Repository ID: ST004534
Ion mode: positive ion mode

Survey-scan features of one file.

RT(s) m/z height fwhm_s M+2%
12 376.297 9.7e5 9 -
12 357.240 3.8e5 9 -
12 350.987 2.5e5 9 -
12 375.250 2.2e5 9 -
12 399.178 1.8e5 9 -
12 354.337 1.5e5 9 -
13 383.331 8.6e5 9 -
13 369.298 8.4e5 9 -
13 393.188 3.0e5 9 -
13 355.152 2.8e5 9 -
13 397.271 2.4e5 9 -
13 355.284 2.3e5 9 -
13 369.240 2.0e5 9 -
13 383.203 2.0e5 9 -
14 352.321 2.7e5 9 -
14 382.300 2.3e5 9 -
14 390.296 2.2e5 9 -
14 386.907 1.9e5 9 -
14 365.135 1.3e5 9 -
15 391.284 7.7e5 9 -
15 360.958 4.4e5 9 -
15 382.694 1.4e5 9 -
15 390.968 1.3e5 9 -
15 369.427 1.3e5 9 -
15 381.199 2.3e5 9 -
15 388.355 2.3e5 9 -
15 353.303 1.7e5 9 -
15 353.136 1.3e5 9 -
15 384.692 1.2e5 9 -
16 369.339 5.9e5 9 -
16 381.079 4.3e5 9 -
16 351.002 3.2e5 9 -
16 374.303 3.2e5 9 -
16 362.957 2.4e5 9 35
16 374.995 2.3e5 9 -
16 365.279 2.1e5 9 -
16 377.195 1.8e5 9 -
16 385.272 1.8e5 9 -
16 376.259 1.7e5 9 -
16 355.070 1.5e5 9 -
